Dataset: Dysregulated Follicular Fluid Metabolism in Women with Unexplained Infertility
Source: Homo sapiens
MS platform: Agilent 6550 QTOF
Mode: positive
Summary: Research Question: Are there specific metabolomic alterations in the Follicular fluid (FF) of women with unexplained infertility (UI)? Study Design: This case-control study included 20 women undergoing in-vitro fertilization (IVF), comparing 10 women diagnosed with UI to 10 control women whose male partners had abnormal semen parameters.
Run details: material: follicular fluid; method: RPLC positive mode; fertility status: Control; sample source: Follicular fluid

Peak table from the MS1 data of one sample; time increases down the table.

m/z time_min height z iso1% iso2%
175.0351 1.01 1.5e5 - - -
116.9935 1.01 8.1e4 - - -
176.0349 1.01 3.7e4 - - -
203.0505 1.10 7.9e5 - - -
299.0410 1.23 2.3e5 - - -
135.0011 1.23 2.2e5 1 4 -
191.0381 1.23 1.1e5 1 5 -
169.0560 1.23 3.3e4 - - -
191.0739 1.23 2.8e4 - - -
200.0380 1.23 2.4e4 - - -
219.0800 1.23 2.2e4 - - -
197.0982 1.23 1.7e4 - - -
283.0673 1.28 1.4e6 1 8 -
239.1035 1.28 4.7e5 1 9 4
175.1166 1.28 1.1e5 1 6 -
162.0481 1.28 8.5e4 - - -
263.0828 1.28 7.3e4 - - -
341.0244 1.28 3.2e4 - - -
156.0748 1.28 2.2e4 - - -
396.1243 1.28 2.1e4 - - -
436.1159 1.28 1.7e4 - - -
158.1152 1.28 1.7e4 - - -
132.0752 1.33 1.5e6 1 4 -
136.0465 1.33 9.4e5 1 4 9
154.0564 1.33 1.4e5 - - -
175.0321 1.33 1.4e5 - - -
249.1043 1.33 1.2e5 - - -
176.0379 1.33 7.0e4 - - -
227.0762 1.33 3.1e4 1 14 -
129.0642 1.33 2.8e4 - - -
213.0709 1.33 2.3e4 - - -
249.0580 1.33 2.3e4 1 12 12
205.0942 1.33 1.7e4 1 13 -
114.0651 1.41 1.1e6 1 4 -
116.0692 1.46 6.2e5 1 6 3
132.1002 1.46 1.4e5 1 7 -
188.0673 1.46 1.2e5 1 11 -
160.0326 1.46 1.2e5 - - -
176.0634 1.46 1.1e5 1 7 -
210.0476 1.46 1.0e5 1 10 -
188.1732 1.46 4.0e4 1 13 -
235.0663 1.46 3.1e4 - - -
291.0687 1.46 2.2e4 1 25 5
120.0796 1.53 1.4e6 1 7 -
166.0843 1.53 4.3e5 1 10 1
103.0530 1.53 1.7e5 1 9 -
269.0868 1.53 7.3e4 1 13 -
469.0354 1.53 6.9e4 1 17 6
170.0904 1.53 4.1e4 1 9 -
408.0192 1.53 3.5e4 1 18 6
287.0970 1.53 3.5e4 1 16 -
556.1650 1.53 1.9e4 1 27 -
290.0715 1.53 1.8e4 - - -
447.0540 1.59 2.3e5 1 16 6
257.0967 1.59 1.5e5 1 10 -
202.0449 1.59 3.3e4 - - -
386.0374 1.59 2.5e4 1 18 -
364.0559 1.59 2.5e4 1 15 6
336.0612 1.59 1.9e4 1 18 -
130.0482 1.59 1.9e4 - - -
123.0541 1.59 1.8e4 - - -
229.1152 1.59 1.7e4 - - -
342.0479 1.59 1.7e4 1 17 -
162.1110 1.74 6.6e6 1 7 1
102.0900 1.74 2.9e4 - - -
217.1044 1.74 2.3e4 1 11 -
208.1518 1.74 2.1e4 1 10 -
130.0845 1.81 3.0e5 1 7 -
181.0696 1.81 1.6e5 1 8 -
173.0768 1.81 4.4e4 1 10 -
203.1477 1.88 4.6e4 1 9 3
158.1516 1.88 3.3e4 - - -
118.0850 1.96 4.3e6 1 5 -
140.0666 1.96 5.5e4 - - -
258.1074 2.04 2.0e5 1 8 -
280.0889 2.04 3.9e4 1 9 -
184.0708 2.04 1.9e4 - - -
104.1059 2.10 3.7e6 1 5 -
138.0533 2.16 5.9e4 1 8 -
139.0714 2.22 1.8e4 - - -
188.1257 2.29 5.3e4 1 11 -
114.0647 2.29 3.3e4 1 5 -
396.0819 2.29 3.1e4 1 19 7
195.0855 2.35 5.2e5 1 9 1
132.0752 2.35 2.7e4 - - -
187.0920 2.41 6.7e4 1 8 2
146.1161 2.46 7.3e5 1 7 1
217.1517 2.46 2.6e4 - - -
143.0797 2.53 3.6e4 - - -
153.0636 2.53 2.3e4 - - -
136.0373 2.53 2.0e4 1 13 -
189.1573 2.60 1.0e5 1 10 -
202.1162 2.60 1.8e4 1 12 -
130.0630 2.60 1.7e4 1 11 -
248.1462 2.67 3.0e4 - - -
201.0707 2.74 1.8e4 1 8 -
204.1212 2.81 4.7e6 1 9 1
145.0478 2.81 4.5e4 - - -
217.1022 2.93 1.2e5 1 8 1
197.1257 2.93 4.4e4 1 12 -
